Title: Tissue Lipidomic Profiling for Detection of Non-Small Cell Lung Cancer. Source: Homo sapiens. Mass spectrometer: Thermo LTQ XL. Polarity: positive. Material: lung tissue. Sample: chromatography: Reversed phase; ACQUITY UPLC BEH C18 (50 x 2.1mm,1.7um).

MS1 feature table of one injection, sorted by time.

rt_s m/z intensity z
83 562.3272 2.5e6 1
83 540.4471 2.4e6 1
83 700.4536 1.9e6 1
83 602.3814 1.4e6 1
83 427.3895 1.4e6 -
83 608.3919 1.2e6 -
83 587.3561 1.2e6 -
83 545.4031 1.0e6 -
83 374.3629 9.1e5 -
83 590.3815 8.4e5 -
84 421.2712 4.1e6 1
84 498.4149 3.0e6 1
84 372.3469 2.5e6 1
84 689.4913 2.1e6 2
84 435.2862 1.8e6 -
84 606.3761 1.7e6 -
84 131.0908 1.4e6 -
84 1069.7151 8.2e5 -
84 642.3763 6.9e5 -
86 452.3131 4.5e6 1
86 562.9344 1.5e6 2
86 256.2269 1.1e6 -
86 707.4364 1.1e6 -
86 463.3641 9.8e5 -
86 510.4366 8.2e5 -
86 407.2580 7.8e5 -
86 356.2617 7.2e5 -
87 622.4075 7.8e6 1
87 550.3863 7.2e6 1
87 506.4203 4.4e6 1
87 496.4202 2.7e6 1
87 667.4778 2.3e6 -
87 285.2889 1.4e6 -
87 583.0258 1.1e6 -
87 524.6988 1.0e6 -
87 501.3759 9.0e5 -
87 702.4687 7.1e5 -
88 226.1800 5.3e6 -
88 193.1586 5.1e6 1
88 175.1481 4.7e6 1
88 270.2428 4.7e6 1
88 211.1691 3.9e6 -
88 210.1851 3.0e6 -
88 198.1851 3.0e6 -
88 229.1797 2.2e6 -
88 248.2454 1.8e6 -
88 173.1324 1.5e6 -
88 441.8880 1.3e6 -
88 191.1430 1.2e6 -
88 212.1725 1.1e6 -
88 328.3208 1.1e6 -
88 208.1696 8.9e5 -
88 368.3156 8.6e5 -
88 214.1801 8.1e5 -
88 156.1383 7.8e5 -
88 698.4808 7.1e5 -
88 109.1015 7.0e5 -
89 1005.6864 9.2e6 1
89 121.1225 7.1e6 -
89 227.2116 7.0e6 1
89 271.2267 3.9e6 1
89 209.1535 2.5e6 -
89 226.2163 2.4e6 -
89 623.4522 2.2e6 2
89 452.3942 2.2e6 1
89 240.2319 2.0e6 -
89 647.5033 1.7e6 1
89 142.1227 1.2e6 -
89 135.1168 1.0e6 -
89 863.5461 7.9e5 -
89 844.4942 7.2e5 -
89 133.1012 7.0e5 -
89 323.3056 6.9e5 -
90 282.2628 9.1e6 1
90 282.2583 3.1e6 -
90 212.2008 2.5e6 -
90 667.9804 1.7e6 -
90 282.3047 1.6e6 -
90 398.3628 1.5e6 -
90 184.1695 1.5e6 -
90 282.2490 1.2e6 -
90 299.3057 1.1e6 -
90 462.3939 1.1e6 -
90 466.4103 1.0e6 -
90 678.4696 9.7e5 -
90 541.9110 7.9e5 -
90 107.0698 7.8e5 -
90 165.1638 6.9e5 -
91 247.2419 7.9e6 -
91 304.2607 5.6e6 1
91 282.2921 5.2e6 1
91 464.3134 5.1e6 -
91 442.3891 2.9e6 1
91 296.2584 2.3e6 -
91 645.4652 2.1e6 2
91 282.2536 1.7e6 -
91 149.1325 1.3e6 -
91 170.1538 1.3e6 -
91 536.3767 1.2e6 1
91 582.5247 1.2e6 -
91 440.4095 1.0e6 -
91 514.3343 8.7e5 -
91 294.2430 7.6e5 -
91 319.3038 6.9e5 -
93 664.4178 6.0e6 1
93 496.3565 5.2e6 1
93 504.3059 3.3e6 1
93 366.2314 2.8e6 -
93 601.4394 2.5e6 2
93 580.3608 2.3e6 1
93 804.5378 1.7e6 1
93 298.2737 1.6e6 -
93 628.3977 1.5e6 1
93 814.5582 1.2e6 1
93 648.4236 1.1e6 1
93 576.4025 9.0e5 -
93 620.3921 8.1e5 -
93 542.3663 7.8e5 -
93 732.4801 6.9e5 -
94 508.3399 3.2e6 1
94 650.4388 2.4e6 -
94 830.5531 1.9e6 -
94 674.4369 1.8e6 1
94 370.2772 1.5e6 -
94 364.3420 1.4e6 -
94 356.3520 1.3e6 -
94 844.5324 1.0e6 1
94 804.5007 9.6e5 -
94 788.5421 8.9e5 -
94 654.4126 8.7e5 -
94 694.4646 8.0e5 -
94 1096.7927 7.9e5 1
94 1140.8176 7.6e5 1
94 870.5485 7.1e5 -
95 347.3153 1.7e6 -
95 846.5485 1.5e6 1
95 771.6450 1.2e6 1
95 802.4860 1.1e6 1
95 828.5008 1.0e6 1
95 1052.7657 7.5e5 1
95 667.5979 7.3e5 -
95 786.4907 7.2e5 -
96 508.3762 1.1e7 1
96 250.1777 3.6e6 1
96 424.2823 3.0e6 1
96 266.1727 2.7e6 -
96 579.4264 2.5e6 2
96 221.1749 2.0e6 -
96 287.2213 1.8e6 -
96 163.1480 1.7e6 -
96 362.3026 1.7e6 -
96 181.1586 1.5e6 -
96 589.5668 1.1e6 1
96 245.1746 1.0e6 -
96 222.1829 7.3e5 -
96 624.4228 7.2e5 -
96 236.1620 7.0e5 -
96 220.1669 7.0e5 -
97 308.2947 4.5e6 1
97 296.2947 2.6e6 1
97 557.4133 2.2e6 2
97 303.2895 1.1e6 -
97 622.3716 1.0e6 -
98 535.4004 2.4e6 2
98 688.4543 1.8e6 1
98 524.4520 8.5e5 -
98 340.3939 8.1e5 -
100 513.3869 1.9e6 2
100 431.3844 1.4e6 1
100 964.7137 7.8e5 1
101 568.4274 4.5e6 1
101 270.2790 1.8e6 1
101 491.3737 1.6e6 2
101 551.4249 9.8e5 1
101 311.2368 7.2e5 -
102 664.4548 1.1e6 1
102 469.3614 1.1e6 2
102 920.6874 1.0e6 1
103 538.3869 5.0e6 1
103 688.3693 4.8e6 1
103 828.5378 3.5e6 1
103 532.3739 2.0e6 1
103 536.4071 1.7e6 1
103 680.8061 1.4e6 3
103 642.4129 1.2e6 1
103 850.5200 1.0e6 1
103 931.6507 9.6e5 1
103 852.5369 7.2e5 -
104 488.3111 3.1e6 1
104 564.3676 1.4e6 -
104 876.6610 1.2e6 1
104 317.2839 1.0e6 -
104 554.3453 1.0e6 -
104 703.5380 9.6e5 1
104 695.1473 9.2e5 3
105 492.3450 9.3e5 1
105 690.4716 7.3e5 1
107 651.1210 2.1e6 3
107 665.7965 1.4e6 3
107 832.6345 1.2e6 1
